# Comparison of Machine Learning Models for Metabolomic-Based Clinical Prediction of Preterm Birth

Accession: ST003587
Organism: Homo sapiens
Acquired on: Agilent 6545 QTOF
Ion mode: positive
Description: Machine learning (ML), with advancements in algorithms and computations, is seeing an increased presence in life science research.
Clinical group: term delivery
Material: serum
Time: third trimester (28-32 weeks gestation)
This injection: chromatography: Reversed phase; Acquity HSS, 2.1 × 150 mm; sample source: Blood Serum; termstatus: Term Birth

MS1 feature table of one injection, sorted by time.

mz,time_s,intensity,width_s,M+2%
594.344,290,2.0e3,15,-
753.939,290,8.5e2,13,-
475.323,290,7.9e2,3,-
790.953,290,7.6e2,14,-
183.101,290,6.3e2,4,-
242.211,290,6.2e2,4,-
191.068,290,2.1e3,4,-
201.112,290,1.7e3,4,-
655.735,290,1.2e3,9,-
95.086,290,7.5e2,4,-
172.133,290,7.4e2,8,-
698.905,290,6.2e2,13,-
263.086,290,5.8e2,3,-
846.988,290,5.5e2,14,-
123.081,291,1.8e3,4,-
151.075,291,1.1e3,3,-
951.552,291,7.5e2,11,-
950.047,291,7.4e2,12,-
140.547,291,7.2e2,3,-
543.313,291,6.9e2,20,-
957.574,291,4.3e3,15,-
317.156,291,1.8e3,8,-
455.261,291,1.4e3,3,-
941.544,291,1.3e3,15,-
461.794,291,1.2e3,13,-
535.800,291,7.1e2,13,-
480.266,291,7.0e2,16,-
845.490,291,6.5e2,21,-
902.020,291,6.2e2,17,-
203.067,291,5.6e2,6,-
819.417,291,5.6e2,8,-
538.809,291,1.7e3,15,-
297.180,291,9.7e2,4,-
124.534,291,6.4e2,4,-
225.110,292,3.4e3,6,-
207.099,292,1.8e3,4,-
997.580,292,1.2e3,12,-
528.319,292,8.1e2,17,-
655.535,292,7.9e2,6,-
347.159,292,8.7e2,3,-
949.548,292,8.5e2,17,-
749.447,292,8.1e2,21,-
704.419,292,7.8e2,15,-
613.712,292,6.0e2,13,-
461.293,292,2.0e3,13,-
483.275,292,1.5e3,15,-
754.439,292,9.5e2,12,-
240.124,292,8.9e2,4,-
809.973,292,8.1e2,11,-
860.514,292,7.6e2,6,-
946.560,292,6.5e2,17,-
901.524,292,6.4e2,19,-
810.476,292,6.2e2,11,-
591.336,292,6.1e2,16,-
973.064,292,6.0e2,13,-
229.104,293,3.8e3,7,-
372.225,293,1.8e3,3,-
998.081,293,7.4e2,11,-
837.985,293,5.6e2,22,-
958.056,293,5.6e2,12,-
847.509,293,2.6e3,17,-
352.164,293,2.5e3,3,-
697.361,293,5.8e2,3,-
181.084,293,2.3e3,4,-
140.107,293,2.1e3,3,-
162.089,293,1.2e3,4,-
360.174,293,8.3e2,3,-
902.523,293,7.9e2,16,-
539.313,294,1.4e3,14,-
315.134,294,6.6e2,4,-
893.017,294,5.7e2,18,-
153.055,294,2.0e3,4,-
516.827,294,1.4e3,16,-
527.817,294,1.1e3,14,-
691.413,294,1.0e3,21,-
809.474,294,8.9e2,15,-
650.734,294,6.3e2,12,-
687.417,294,6.2e2,15,-
949.053,294,5.6e2,17,-
703.413,294,1.6e3,11,-
997.078,294,8.0e2,11,-
227.088,294,6.2e2,7,-
483.289,295,1.7e3,3,-
899.533,295,1.6e3,14,-
583.350,295,8.5e2,17,-
695.419,295,5.8e2,12,-
233.078,295,4.3e3,3,-
705.413,295,2.2e3,15,-
268.151,295,6.4e2,6,-
844.491,295,7.0e2,26,-
199.131,295,6.4e2,3,-
956.557,295,6.0e2,21,-
948.549,295,5.7e2,16,-
340.177,296,2.5e3,3,-
221.078,296,2.1e3,4,-
572.360,296,1.2e3,16,-
594.844,296,1.2e3,15,-
865.507,296,9.2e2,12,-
182.088,296,7.9e2,8,-
486.189,296,6.2e2,3,-
687.756,296,5.9e2,11,-
601.351,296,5.9e2,16,-
769.451,296,5.8e2,20,-
702.405,296,5.6e2,23,-
657.368,296,2.0e3,3,-
636.371,296,1.1e3,19,-
706.415,296,9.2e2,16,-
628.394,296,8.1e2,14,-
329.183,296,7.3e2,3,-
638.885,296,7.0e2,13,-
649.877,297,2.0e3,15,-
345.187,297,7.4e2,8,-
693.406,297,5.7e2,32,-
329.156,297,1.7e3,4,-
627.894,297,1.1e3,13,-
920.539,297,8.2e2,13,-
694.417,297,7.0e2,16,-
803.479,297,6.7e2,24,-
583.853,297,6.4e2,16,-
178.086,297,6.0e2,3,-
490.320,297,1.6e3,3,-
169.085,297,1.2e3,4,-
435.219,297,1.1e3,5,-
288.033,297,1.1e3,4,-
595.347,297,6.2e2,18,-
913.545,297,5.9e2,27,-
183.101,297,5.5e2,4,-
109.064,298,1.4e3,3,-
865.006,298,7.2e2,12,-
414.201,298,1.8e3,3,-
265.104,298,1.4e3,4,-
238.143,298,1.1e3,4,-
359.166,298,1.1e3,4,-
802.480,298,8.4e2,23,-
683.929,298,6.3e2,16,-
279.180,298,1.6e3,3,-
382.187,298,8.0e2,3,-
497.238,298,6.7e2,3,-
860.512,298,6.2e2,24,-
955.558,298,6.1e2,33,-
804.477,298,5.5e2,24,-
140.094,299,1.4e3,3,-
761.948,299,8.1e2,15,-
566.330,299,8.0e2,4,-
465.265,299,3.1e3,5,-
211.131,299,1.1e3,4,-
750.453,299,6.8e2,13,-
654.382,299,6.4e2,35,-
742.301,299,5.9e2,3,-
165.089,299,2.3e3,3,-
650.381,299,1.5e3,16,-
814.481,299,1.1e3,14,-
935.551,299,6.1e2,23,-
210.110,299,5.9e2,4,-
816.981,300,1.9e3,13,-
196.094,300,1.4e3,4,-
712.419,300,6.9e2,17,-
207.099,300,1.7e3,6,-
179.065,300,1.4e3,4,-
976.574,300,8.1e2,11,-
323.122,300,5.7e2,3,-
271.115,300,2.2e3,5,-
213.110,300,7.5e2,5,-
204.103,300,6.1e2,6,-
231.122,300,5.9e2,3,-
221.114,301,2.4e3,4,-
175.073,301,1.5e3,3,-
817.483,301,1.1e3,15,-
925.548,301,8.8e2,16,-
747.440,301,8.4e2,21,-
738.960,301,6.8e2,14,-
705.913,301,1.5e3,15,-
109.101,301,3.0e3,3,-
760.945,301,2.1e3,13,-
372.225,301,1.2e3,4,-
683.426,301,8.7e2,16,-
823.486,301,7.8e2,17,-
362.190,302,2.3e3,3,-
105.033,302,1.7e3,3,-
219.063,302,1.5e3,3,-
701.393,302,8.3e2,3,-
816.481,302,2.2e3,14,-
872.516,302,2.0e3,13,-
227.125,302,1.3e3,5,-
153.091,302,1.2e3,9,-
762.449,302,6.0e2,26,-
767.952,302,6.0e2,17,-
567.355,302,5.6e2,11,-
111.080,302,2.4e3,4,-
984.582,302,6.4e2,22,-
131.001,302,6.0e2,5,-
125.541,302,5.6e2,3,-
114.092,303,1.1e3,3,-
739.457,303,6.6e2,12,-
257.099,303,2.1e3,3,-
872.013,303,1.7e3,12,-
361.182,303,1.6e3,8,-
235.094,303,1.6e3,4,-
215.127,303,1.2e3,3,-
873.518,303,7.2e2,18,-
